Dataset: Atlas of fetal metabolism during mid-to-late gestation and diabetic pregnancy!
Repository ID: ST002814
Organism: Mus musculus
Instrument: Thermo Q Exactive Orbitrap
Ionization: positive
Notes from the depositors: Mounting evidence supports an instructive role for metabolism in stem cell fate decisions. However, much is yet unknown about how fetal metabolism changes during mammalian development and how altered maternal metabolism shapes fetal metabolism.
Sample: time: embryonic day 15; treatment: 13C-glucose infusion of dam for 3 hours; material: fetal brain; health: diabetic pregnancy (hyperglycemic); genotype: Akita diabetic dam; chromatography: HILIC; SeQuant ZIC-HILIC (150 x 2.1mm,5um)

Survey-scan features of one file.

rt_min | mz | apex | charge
10.65 | 506.941 | 4.8e4 | 1
10.65 | 117.102 | 3.7e4 | -
10.65 | 564.996 | 3.5e4 | 1
10.65 | 563.947 | 2.6e4 | -
10.65 | 528.940 | 2.3e4 | -
10.65 | 524.953 | 2.2e4 | -
10.65 | 466.011 | 2.1e4 | -
10.65 | 569.951 | 1.9e4 | -
10.65 | 541.979 | 1.4e4 | -
10.65 | 626.900 | 1.4e4 | -
10.65 | 604.918 | 1.3e4 | -
10.65 | 104.082 | 1.1e4 | -
10.65 | 561.966 | 1.1e4 | -
10.65 | 422.034 | 1.0e4 | -
10.65 | 585.927 | 7.8e3 | -
10.71 | 211.063 | 1.6e5 | -
10.71 | 212.068 | 1.5e5 | 1
10.71 | 193.033 | 5.0e4 | -
10.71 | 256.029 | 4.8e4 | 1
10.71 | 296.096 | 4.5e4 | -
10.71 | 250.037 | 4.5e4 | 1
10.71 | 147.028 | 2.9e4 | -
10.71 | 265.111 | 2.8e4 | -
10.71 | 205.129 | 2.7e4 | -
10.71 | 698.968 | 2.3e4 | -
10.71 | 409.048 | 2.2e4 | -
10.71 | 219.029 | 2.0e4 | -
10.71 | 266.049 | 1.8e4 | -
10.71 | 297.100 | 1.8e4 | -
10.71 | 299.053 | 1.6e4 | -
10.71 | 175.023 | 1.4e4 | -
10.71 | 194.037 | 1.3e4 | -
10.71 | 300.065 | 1.2e4 | -
10.71 | 298.103 | 1.2e4 | -
10.71 | 238.091 | 1.1e4 | -
10.71 | 299.304 | 7.9e3 | -
10.71 | 415.209 | 7.6e3 | -
10.77 | 230.989 | 1.6e5 | 1
10.77 | 297.055 | 1.2e5 | -
10.77 | 264.070 | 6.7e4 | -
10.77 | 368.039 | 6.7e4 | 1
10.77 | 236.997 | 4.9e4 | 1
10.77 | 606.082 | 4.3e4 | 1
10.77 | 298.058 | 4.2e4 | -
10.77 | 224.075 | 3.2e4 | -
10.77 | 407.041 | 3.2e4 | -
10.77 | 299.062 | 3.1e4 | -
10.77 | 385.066 | 2.9e4 | -
10.77 | 212.138 | 2.9e4 | -
10.77 | 274.039 | 2.2e4 | -
10.77 | 390.021 | 1.8e4 | -
10.77 | 408.045 | 1.7e4 | -
10.77 | 363.138 | 1.2e4 | -
10.77 | 256.042 | 1.2e4 | -
10.77 | 313.032 | 1.1e4 | -
10.77 | 528.922 | 9.7e3 | -
10.77 | 258.979 | 9.1e3 | -
10.82 | 286.052 | 3.8e4 | -
10.82 | 243.025 | 1.7e4 | -
10.82 | 139.050 | 1.1e4 | -
10.82 | 354.005 | 9.9e3 | -
10.82 | 171.088 | 9.4e3 | -
10.82 | 168.065 | 6.5e3 | -
10.88 | 212.058 | 1.1e5 | 1
10.88 | 212.126 | 8.1e4 | -
10.88 | 406.144 | 6.6e4 | -
10.88 | 344.012 | 3.7e4 | 1
10.88 | 347.022 | 3.2e4 | -
10.88 | 278.011 | 2.2e4 | -
10.88 | 164.008 | 1.7e4 | -
10.88 | 270.180 | 1.1e4 | -
10.88 | 359.031 | 7.4e3 | -
10.88 | 113.071 | 6.4e3 | -
10.88 | 128.107 | 6.2e3 | -
10.94 | 341.002 | 1.9e5 | 1
10.94 | 322.991 | 7.0e4 | 1
10.94 | 362.983 | 6.6e4 | 1
10.94 | 243.136 | 2.1e4 | -
10.94 | 384.965 | 2.0e4 | -
10.94 | 369.004 | 1.2e4 | -
10.94 | 365.993 | 1.2e4 | -
10.94 | 262.142 | 9.7e3 | -
10.94 | 299.992 | 8.8e3 | -
10.94 | 189.123 | 8.8e3 | -
10.94 | 219.133 | 8.1e3 | -
10.94 | 146.117 | 6.0e3 | -
10.99 | 483.989 | 2.0e5 | 1
10.99 | 212.175 | 7.3e4 | -
10.99 | 505.957 | 5.2e4 | -
10.99 | 546.984 | 2.6e4 | -
10.99 | 190.156 | 2.2e4 | -
10.99 | 522.985 | 2.0e4 | -
10.99 | 505.972 | 1.9e4 | -
10.99 | 527.938 | 1.6e4 | -
10.99 | 527.032 | 1.2e4 | -
10.99 | 400.968 | 1.1e4 | -
10.99 | 326.001 | 1.1e4 | -
10.99 | 329.012 | 9.9e3 | -
10.99 | 112.050 | 7.5e3 | -
10.99 | 144.138 | 5.9e3 | -
